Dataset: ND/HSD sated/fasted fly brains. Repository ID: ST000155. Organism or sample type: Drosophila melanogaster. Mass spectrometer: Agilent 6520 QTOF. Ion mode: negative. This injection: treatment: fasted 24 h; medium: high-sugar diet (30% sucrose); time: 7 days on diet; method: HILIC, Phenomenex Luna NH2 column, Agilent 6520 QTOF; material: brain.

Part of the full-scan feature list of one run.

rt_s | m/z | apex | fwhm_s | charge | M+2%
1488 | 208.069 | 9.8e2 | 11 | - | -
1488 | 442.867 | 9.6e2 | 13 | - | -
1488 | 630.797 | 7.9e2 | 17 | - | -
1489 | 392.855 | 8.9e2 | 28 | - | -
1490 | 551.815 | 8.4e2 | 13 | - | -
1490 | 285.046 | 6.4e2 | 7 | - | -
1491 | 186.976 | 1.4e3 | 26 | - | -
1491 | 760.770 | 1.0e3 | 12 | - | -
1491 | 276.881 | 7.7e2 | 45 | - | -
1492 | 595.790 | 1.3e3 | 29 | - | -
1492 | 681.793 | 9.3e2 | 60 | - | -
1492 | 759.764 | 8.7e2 | 7 | - | -
1493 | 314.898 | 1.4e3 | 16 | - | -
1493 | 502.835 | 9.3e2 | 72 | - | -
1493 | 253.018 | 8.9e2 | 18 | - | -
1494 | 137.937 | 1.5e3 | 104 | - | -
1494 | 612.786 | 1.5e3 | 308 | - | -
1494 | 501.838 | 1.2e3 | 111 | - | -
1494 | 452.822 | 6.6e2 | 30 | - | -
1496 | 413.873 | 1.4e3 | 15 | - | -
1496 | 759.767 | 6.8e2 | 12 | - | -
1497 | 478.836 | 9.7e2 | 37 | - | -
1497 | 373.861 | 6.3e2 | 11 | - | -
1498 | 272.879 | 1.2e3 | 7 | - | -
1498 | 176.977 | 8.3e2 | 5 | - | -
1498 | 716.760 | 8.1e2 | 20 | - | -
1498 | 431.833 | 7.7e2 | 44 | - | -
1498 | 683.790 | 7.3e2 | 86 | - | -
1498 | 838.744 | 7.1e2 | 52 | - | -
1501 | 399.863 | 1.1e3 | 34 | - | -
1501 | 332.892 | 9.0e2 | 7 | - | -
1501 | 581.814 | 6.5e2 | 65 | - | -
1502 | 150.937 | 1.1e3 | 29 | - | -
1502 | 537.807 | 8.5e2 | 52 | - | -
1503 | 288.908 | 2.1e3 | 7 | - | -
1503 | 374.851 | 1.2e3 | 21 | - | -
1503 | 171.139 | 7.2e2 | 19 | - | -
1504 | 197.042 | 9.4e2 | 10 | - | -
1504 | 516.809 | 7.6e2 | 9 | - | -
1504 | 253.020 | 7.0e2 | 30 | - | -
1504 | 864.739 | 6.4e2 | 109 | - | -
1505 | 196.905 | 1.5e3 | 27 | - | -
1505 | 272.883 | 1.1e3 | 28 | - | -
1506 | 442.871 | 1.1e3 | 38 | - | -
1506 | 622.821 | 1.1e3 | 67 | - | -
1506 | 700.792 | 7.5e2 | 13 | - | -
1507 | 637.787 | 9.9e2 | 83 | - | -
1508 | 330.902 | 1.5e3 | 13 | - | -
1508 | 682.790 | 1.3e3 | 197 | - | -
1508 | 285.047 | 7.3e2 | 6 | - | -
1508 | 233.045 | 6.9e2 | 12 | - | -
1509 | 252.924 | 1.4e3 | 98 | - | -
1509 | 760.766 | 1.1e3 | 41 | - | -
1509 | 186.976 | 8.7e2 | 7 | - | -
1510 | 176.045 | 1.0e3 | 18 | - | -
1510 | 691.977 | 9.4e2 | 65 | - | -
1512 | 553.819 | 1.1e3 | 138 | - | -
1512 | 198.955 | 7.9e2 | 37 | - | -
1512 | 313.899 | 7.2e2 | 21 | - | -
1513 | 138.937 | 1.5e3 | 234 | - | -
1513 | 339.895 | 9.6e2 | 45 | - | -
1513 | 459.828 | 7.2e2 | 29 | - | -
1513 | 176.977 | 7.1e2 | 10 | - | -
1513 | 701.793 | 6.6e2 | 28 | - | -
1514 | 288.907 | 1.9e3 | 8 | - | -
1514 | 260.919 | 1.5e3 | 90 | - | -
1514 | 390.867 | 1.0e3 | 46 | - | -
1514 | 734.770 | 9.4e2 | 59 | - | -
1514 | 560.812 | 7.6e2 | 9 | - | -
1515 | 519.849 | 1.9e3 | 189 | - | -
1515 | 254.907 | 1.4e3 | 45 | - | -
1515 | 157.123 | 1.1e3 | 16 | - | -
1515 | 254.957 | 8.6e2 | 33 | - | -
1515 | 373.862 | 7.2e2 | 38 | - | -
1515 | 275.884 | 7.2e2 | 7 | - | -
1515 | 208.069 | 6.8e2 | 22 | - | -
1516 | 735.766 | 8.5e2 | 48 | - | -
1516 | 759.769 | 8.3e2 | 43 | - | -
1516 | 356.993 | 6.6e2 | 11 | - | -
1517 | 630.790 | 8.7e2 | 27 | - | -
1517 | 551.816 | 7.3e2 | 26 | - | -
1518 | 657.791 | 1.3e3 | 64 | - | -
1518 | 354.856 | 1.2e3 | 82 | - | -
1518 | 595.783 | 1.0e3 | 14 | - | -
1520 | 413.874 | 1.5e3 | 6 | - | -
1522 | 276.882 | 7.7e2 | 6 | - | -
1522 | 276.929 | 7.6e2 | 21 | - | -
1522 | 332.885 | 6.6e2 | 13 | - | -
1523 | 672.750 | 7.3e2 | 17 | - | -
1523 | 253.024 | 7.2e2 | 8 | - | -
1523 | 208.072 | 7.1e2 | 7 | - | -
1524 | 700.799 | 8.8e2 | 46 | - | -
1524 | 176.980 | 8.0e2 | 18 | - | -
1525 | 371.869 | 1.4e3 | 96 | - | -
1525 | 554.816 | 1.1e3 | 145 | - | -
1525 | 408.878 | 6.4e2 | 12 | - | -
1526 | 374.852 | 1.2e3 | 29 | - | -
1526 | 260.918 | 1.1e3 | 11 | - | -
1526 | 478.837 | 7.8e2 | 22 | - | -
1527 | 313.900 | 6.7e2 | 19 | - | -
1528 | 296.878 | 6.5e2 | 56 | - | -
1531 | 285.098 | 6.3e2 | 20 | - | -
1532 | 176.932 | 9.8e2 | 7 | - | -
1533 | 630.794 | 8.7e2 | 35 | - | -
1533 | 150.938 | 8.0e2 | 13 | - | -
1533 | 254.958 | 7.5e2 | 9 | - | -
1533 | 253.016 | 6.8e2 | 10 | - | -
1533 | 431.836 | 6.7e2 | 13 | - | -
1533 | 343.995 | 6.6e2 | 45 | - | -
1533 | 141.016 | 6.5e2 | 14 | - | -
1534 | 157.124 | 1.2e3 | 27 | - | -
1534 | 272.880 | 9.7e2 | 13 | - | -
1534 | 716.763 | 7.7e2 | 56 | - | -
1534 | 255.232 | 7.2e2 | 23 | - | -
1534 | 491.802 | 6.9e2 | 88 | - | -
1534 | 400.861 | 6.8e2 | 18 | - | -
1535 | 330.906 | 1.2e3 | 25 | - | -
1535 | 285.046 | 7.0e2 | 19 | - | -
1535 | 613.786 | 6.8e2 | 31 | - | -
1536 | 550.768 | 8.2e2 | 156 | - | -
1536 | 726.784 | 7.3e2 | 22 | - | -
1537 | 314.896 | 1.1e3 | 26 | - | -
1538 | 196.904 | 1.4e3 | 9 | - | -
1538 | 442.872 | 1.1e3 | 35 | - | -
1538 | 364.889 | 9.4e2 | 22 | - | -
1538 | 254.953 | 8.6e2 | 25 | - | -
1539 | 132.938 | 2.1e3 | 18 | - | -
1539 | 760.769 | 1.2e3 | 52 | - | -
1539 | 252.926 | 8.9e2 | 15 | - | -
1539 | 516.812 | 7.8e2 | 5 | - | -
1539 | 276.880 | 7.6e2 | 19 | - | -
1539 | 681.798 | 6.7e2 | 6 | - | -
1540 | 399.862 | 1.4e3 | 29 | - | -
1540 | 176.936 | 1.1e3 | 7 | - | -
1540 | 212.913 | 1.1e3 | 21 | - | -
1540 | 655.793 | 9.9e2 | 94 | - | -
1540 | 535.085 | 8.7e2 | 16 | - | -
1540 | 275.884 | 7.0e2 | 23 | - | -
1541 | 314.889 | 1.0e3 | 12 | - | -
1542 | 186.977 | 1.3e3 | 15 | - | -
1542 | 1000.924 | 1.2e3 | 82 | - | -
1542 | 492.800 | 7.4e2 | 100 | - | -
1543 | 192.903 | 1.7e3 | 13 | - | -
1543 | 134.972 | 1.0e3 | 44 | - | -
1543 | 233.044 | 8.3e2 | 8 | - | -
1544 | 672.754 | 7.7e2 | 26 | - | -
1544 | 838.745 | 7.4e2 | 97 | - | -
1545 | 432.830 | 1.2e3 | 94 | - | -
1545 | 176.932 | 1.1e3 | 14 | - | -
1545 | 150.940 | 1.0e3 | 52 | - | -
1545 | 595.796 | 8.0e2 | 13 | - | -
1545 | 295.888 | 7.4e2 | 30 | - | -
1545 | 168.964 | 6.9e2 | 42 | - | -
1546 | 580.811 | 1.5e3 | 9 | - | -
1546 | 255.234 | 9.2e2 | 11 | - | -
1546 | 502.840 | 7.5e2 | 21 | - | -
1547 | 596.806 | 1.1e3 | 35 | - | -
1547 | 116.998 | 6.6e2 | 7 | - | -
1548 | 214.914 | 1.8e3 | 53 | - | -
1548 | 306.076 | 6.7e2 | 10 | - | -
1548 | 253.021 | 6.4e2 | 13 | - | -
1549 | 374.856 | 1.1e3 | 12 | - | -
1549 | 176.981 | 7.1e2 | 13 | - | -
1549 | 983.996 | 6.5e2 | 83 | - | -
1550 | 260.920 | 1.3e3 | 18 | - | -
1550 | 560.803 | 1.2e3 | 6 | - | -
1550 | 198.953 | 7.7e2 | 21 | - | -
1550 | 551.819 | 7.6e2 | 13 | - | -
1551 | 348.856 | 8.6e2 | 20 | - | -
1551 | 516.806 | 6.5e2 | 10 | - | -
1553 | 350.858 | 6.7e2 | 8 | - | -
1554 | 691.972 | 7.4e2 | 14 | - | -
1555 | 364.892 | 1.0e3 | 12 | - | -
1556 | 413.824 | 1.2e3 | 5 | - | -
1556 | 560.812 | 8.7e2 | 18 | - | -
1558 | 270.932 | 7.9e2 | 6 | - | -
1558 | 502.835 | 7.6e2 | 21 | - | -
1559 | 637.780 | 9.8e2 | 12 | - | -
1560 | 683.789 | 7.9e2 | 90 | 1 | -
1560 | 516.803 | 6.6e2 | 5 | - | -
1562 | 537.806 | 9.6e2 | 46 | - | -
1562 | 431.832 | 8.5e2 | 27 | - | -
1563 | 260.919 | 1.5e3 | 47 | - | -
1563 | 501.838 | 1.1e3 | 65 | - | -
1563 | 255.234 | 9.6e2 | 21 | - | -
1563 | 390.865 | 8.5e2 | 18 | - | -
1563 | 708.768 | 6.9e2 | 10 | - | -
1564 | 371.864 | 1.1e3 | 5 | - | -
1565 | 416.874 | 1.1e3 | 8 | - | -
1566 | 196.905 | 1.5e3 | 13 | - | -
1567 | 176.932 | 1.3e3 | 77 | - | -
1569 | 253.018 | 7.7e2 | 11 | - | -
1570 | 212.915 | 9.2e2 | 17 | - | -
1571 | 399.863 | 1.1e3 | 26 | - | -
1572 | 314.889 | 1.1e3 | 12 | - | -
1572 | 364.888 | 1.0e3 | 28 | - | -
1572 | 212.911 | 8.2e2 | 7 | - | -
1572 | 253.022 | 6.7e2 | 34 | - | -
1573 | 208.069 | 7.1e2 | 25 | - | -
1573 | 134.970 | 6.4e2 | 12 | - | -
1574 | 413.825 | 1.4e3 | 8 | - | -
1574 | 186.977 | 1.0e3 | 25 | - | -
1574 | 313.903 | 7.0e2 | 33 | - | -
1575 | 176.046 | 1.3e3 | 8 | - | -
1575 | 276.880 | 8.4e2 | 14 | - | -
1575 | 700.801 | 8.0e2 | 15 | - | -
1577 | 339.897 | 1.0e3 | 76 | - | -
1577 | 658.791 | 8.8e2 | 113 | - | -
1578 | 276.929 | 8.2e2 | 49 | - | -
1578 | 550.772 | 7.9e2 | 14 | - | -
1578 | 699.798 | 7.2e2 | 8 | - | -
1578 | 348.860 | 6.8e2 | 12 | - | -
1579 | 579.815 | 2.1e3 | 23 | - | -
1579 | 561.809 | 6.8e2 | 16 | - | -
1580 | 137.936 | 1.2e3 | 20 | - | -
1580 | 637.784 | 9.4e2 | 18 | - | -
1580 | 330.844 | 8.7e2 | 10 | - | -
1580 | 134.973 | 8.1e2 | 16 | - | -
1580 | 275.881 | 7.6e2 | 44 | - | -
1580 | 168.960 | 7.6e2 | 8 | - | -
1580 | 597.817 | 7.4e2 | 18 | - | -
1581 | 196.903 | 1.3e3 | 6 | - | -
1581 | 761.759 | 6.4e2 | 5 | - | -
1582 | 638.783 | 2.0e3 | 338 | - | -
1582 | 595.795 | 1.0e3 | 11 | - | -
1582 | 432.827 | 9.7e2 | 18 | - | -
1582 | 212.915 | 9.5e2 | 9 | - | -
1582 | 683.794 | 6.5e2 | 17 | - | -
1583 | 192.904 | 2.0e3 | 152 | - | -
1583 | 254.956 | 8.0e2 | 22 | - | -
1583 | 332.885 | 7.7e2 | 28 | - | -
1584 | 579.815 | 1.8e3 | 13 | - | -
1584 | 550.768 | 9.1e2 | 83 | - | -
1584 | 1030.014 | 8.8e2 | 169 | - | -
1584 | 390.869 | 8.3e2 | 8 | - | -
1584 | 716.756 | 8.3e2 | 26 | - | -
1584 | 198.956 | 6.7e2 | 25 | - | -
1585 | 735.770 | 6.7e2 | 32 | - | -
1586 | 208.071 | 6.9e2 | 27 | - | -
1586 | 431.836 | 6.7e2 | 5 | - | -
1587 | 254.906 | 1.4e3 | 54 | - | -
1587 | 516.810 | 6.4e2 | 15 | - | -
1588 | 537.807 | 9.5e2 | 101 | - | -
1589 | 734.769 | 1.1e3 | 99 | - | -
1589 | 630.793 | 8.1e2 | 115 | - | -
1590 | 212.916 | 1.0e3 | 66 | - | -
1591 | 596.812 | 1.3e3 | 49 | - | -
1591 | 492.801 | 7.4e2 | 36 | - | -
1591 | 198.952 | 6.9e2 | 9 | - | -
1594 | 413.824 | 1.3e3 | 5 | - | -
1594 | 196.904 | 1.0e3 | 10 | - | -
1594 | 551.817 | 9.2e2 | 71 | - | -
1594 | 614.786 | 7.7e2 | 13 | - | -
1594 | 174.059 | 6.3e2 | 8 | - | -
1595 | 272.882 | 1.0e3 | 34 | - | -
1595 | 399.860 | 9.9e2 | 11 | - | -
1595 | 314.898 | 9.3e2 | 11 | - | -
1596 | 186.975 | 1.3e3 | 41 | - | -
1596 | 1000.924 | 1.2e3 | 29 | - | -
1596 | 657.792 | 1.1e3 | 136 | - | -
1596 | 595.796 | 9.2e2 | 11 | - | -
1596 | 276.879 | 7.2e2 | 23 | - | -
1596 | 313.900 | 7.0e2 | 14 | - | -
1596 | 208.067 | 6.5e2 | 9 | - | -
1597 | 354.856 | 1.5e3 | 51 | - | -
1597 | 150.936 | 7.6e2 | 16 | - | -
1598 | 285.047 | 8.5e2 | 18 | - | -
1598 | 761.765 | 7.2e2 | 25 | - | -
1598 | 312.982 | 6.8e2 | 14 | - | -
1599 | 431.837 | 6.8e2 | 11 | - | -
1600 | 254.908 | 1.1e3 | 12 | - | -
1601 | 516.799 | 7.9e2 | 7 | - | -
1602 | 252.923 | 7.6e2 | 5 | - | -
1602 | 716.763 | 6.3e2 | 23 | - | -
1603 | 330.906 | 1.4e3 | 71 | - | -
1603 | 287.912 | 7.7e2 | 29 | - | -
1603 | 337.064 | 6.8e2 | 29 | - | -
1603 | 614.782 | 6.4e2 | 56 | - | -
1604 | 330.846 | 9.5e2 | 12 | - | -
1604 | 134.972 | 8.8e2 | 19 | - | -
1605 | 197.040 | 6.8e2 | 21 | - | -
1606 | 672.753 | 8.0e2 | 76 | - | -
1606 | 176.980 | 7.3e2 | 8 | - | -
1606 | 736.766 | 7.2e2 | 59 | - | -
1607 | 374.854 | 1.2e3 | 34 | - | -
1607 | 655.786 | 7.5e2 | 7 | - | -
1607 | 313.904 | 7.2e2 | 8 | - | -
1607 | 942.715 | 6.6e2 | 79 | - | -
1608 | 381.905 | 6.4e2 | 114 | - | -
1609 | 332.889 | 6.8e2 | 5 | - | -
1609 | 197.036 | 6.8e2 | 10 | - | -
1611 | 553.818 | 1.2e3 | 154 | - | -
1611 | 759.769 | 7.3e2 | 89 | - | -
1614 | 137.937 | 1.8e3 | 55 | - | -
1614 | 152.932 | 7.1e2 | 57 | - | -
1615 | 122.033 | 2.0e3 | 54 | - | -
1615 | 272.879 | 7.2e2 | 4 | - | -
1615 | 252.923 | 6.4e2 | 14 | - | -
1616 | 533.812 | 1.8e3 | 427 | - | -
1617 | 594.776 | 2.1e3 | 402 | - | -
1617 | 416.872 | 1.8e3 | 80 | - | -
1617 | 663.786 | 9.4e2 | 10 | 2 | -
1617 | 864.736 | 7.4e2 | 31 | - | -
1618 | 353.858 | 1.6e3 | 69 | - | -
1618 | 655.792 | 1.1e3 | 60 | - | -
1618 | 276.931 | 7.9e2 | 28 | - | -
1618 | 699.798 | 7.4e2 | 17 | - | -
1619 | 520.847 | 1.6e3 | 266 | - | -
1619 | 596.816 | 1.3e3 | 32 | - | -
1619 | 700.797 | 8.4e2 | 68 | - | -
1619 | 735.772 | 7.3e2 | 20 | - | -
1620 | 439.876 | 2.0e3 | 181 | - | -
1620 | 595.801 | 9.0e2 | 8 | - | -
1620 | 681.794 | 7.6e2 | 20 | - | -
1621 | 490.801 | 1.9e3 | 177 | - | -
1621 | 683.791 | 7.8e2 | 45 | - | -
1621 | 550.768 | 7.4e2 | 45 | - | -
1622 | 415.874 | 2.1e3 | 122 | - | -
1622 | 311.904 | 2.0e3 | 86 | - | -
1622 | 314.903 | 1.3e3 | 11 | - | -
1622 | 551.809 | 7.4e2 | 14 | - | -
1623 | 656.792 | 2.1e3 | 336 | - | -
1623 | 380.905 | 2.0e3 | 215 | - | -
1623 | 176.046 | 1.1e3 | 56 | - | -
1623 | 595.794 | 1.0e3 | 26 | - | -
1623 | 226.011 | 9.4e2 | 11 | - | -
1623 | 658.790 | 9.0e2 | 40 | - | -
1623 | 175.954 | 7.9e2 | 14 | - | -
1623 | 544.844 | 7.2e2 | 77 | - | -
1623 | 198.956 | 7.1e2 | 35 | - | -
1624 | 259.922 | 2.0e3 | 44 | - | -
1624 | 580.814 | 1.7e3 | 147 | 1 | -
1624 | 186.975 | 1.1e3 | 14 | - | -
1624 | 275.883 | 9.1e2 | 44 | - | -
1624 | 319.889 | 7.6e2 | 34 | - | -
1624 | 604.816 | 6.5e2 | 14 | - | -
1625 | 639.783 | 1.2e3 | 213 | - | -
1625 | 150.938 | 8.0e2 | 12 | - | -
1625 | 492.800 | 7.1e2 | 55 | - | -
1626 | 413.875 | 1.8e3 | 10 | - | -
1626 | 501.839 | 1.2e3 | 121 | - | -
1626 | 272.881 | 9.1e2 | 22 | - | -
1626 | 597.820 | 6.6e2 | 21 | - | -
1627 | 760.767 | 1.2e3 | 71 | - | -
1627 | 379.912 | 7.4e2 | 8 | - | -
1627 | 332.898 | 6.8e2 | 19 | - | -
1627 | 366.890 | 6.7e2 | 30 | - | -
1627 | 422.861 | 6.4e2 | 20 | - | -
1627 | 432.837 | 6.4e2 | 8 | - | -
1628 | 254.906 | 1.0e3 | 49 | - | -
1628 | 171.139 | 1.0e3 | 29 | - | -
1628 | 716.760 | 6.6e2 | 19 | - | -
1628 | 761.761 | 6.6e2 | 16 | - | -
1629 | 441.872 | 1.7e3 | 210 | - | -
1629 | 155.061 | 1.1e3 | 263 | - | -
1629 | 502.838 | 1.0e3 | 37 | - | -
1629 | 621.823 | 8.6e2 | 34 | - | -
1629 | 276.883 | 7.9e2 | 7 | - | -
1629 | 134.973 | 7.5e2 | 25 | - | -
1629 | 317.890 | 6.6e2 | 37 | - | -
1630 | 196.906 | 1.5e3 | 58 | - | -
1630 | 260.919 | 1.4e3 | 17 | - | -
1630 | 399.864 | 1.4e3 | 49 | - | -
1630 | 516.808 | 7.3e2 | 13 | - | -
1630 | 759.774 | 6.5e2 | 17 | - | -
1631 | 315.026 | 1.1e3 | 9 | - | -
1631 | 637.786 | 1.0e3 | 80 | - | -
1631 | 285.050 | 9.7e2 | 20 | - | -
1631 | 622.823 | 9.2e2 | 50 | - | -
1632 | 499.842 | 1.5e3 | 61 | - | -
1632 | 560.806 | 1.1e3 | 81 | 1 | -
1632 | 285.099 | 8.5e2 | 6 | - | -
1632 | 253.021 | 8.5e2 | 34 | - | -
1632 | 343.992 | 7.7e2 | 43 | - | -
1634 | 416.870 | 1.3e3 | 17 | 1 | -
1634 | 354.859 | 1.2e3 | 16 | - | -
1635 | 1002.923 | 1.1e3 | 150 | - | -
1635 | 276.879 | 6.8e2 | 23 | - | -
1635 | 320.887 | 6.7e2 | 22 | - | -
1635 | 235.114 | 6.7e2 | 10 | - | -
1636 | 477.288 | 8.3e2 | 9 | - | -
1637 | 313.905 | 8.1e2 | 30 | - | -
1637 | 312.985 | 7.9e2 | 24 | - | -
1637 | 432.833 | 6.8e2 | 8 | - | -
1638 | 235.182 | 1.8e3 | 61 | - | -
1638 | 174.060 | 1.1e3 | 10 | - | -
1638 | 914.727 | 1.1e3 | 10 | 3 | -
1638 | 379.908 | 9.8e2 | 48 | - | -
1638 | 275.879 | 8.7e2 | 30 | - | -
1638 | 332.906 | 7.9e2 | 10 | - | -
1639 | 915.397 | 8.4e2 | 13 | 3 | -
1639 | 461.308 | 6.5e2 | 11 | - | -
1640 | 212.913 | 9.4e2 | 27 | - | -
1641 | 416.269 | 1.2e3 | 39 | - | -
1641 | 849.403 | 8.9e2 | 9 | 1 | -
1641 | 356.851 | 6.5e2 | 8 | - | -
1641 | 195.032 | 6.4e2 | 8 | - | -
1642 | 186.974 | 1.2e3 | 39 | - | -
1642 | 435.083 | 9.7e2 | 16 | - | -
1642 | 380.975 | 9.2e2 | 12 | - | -
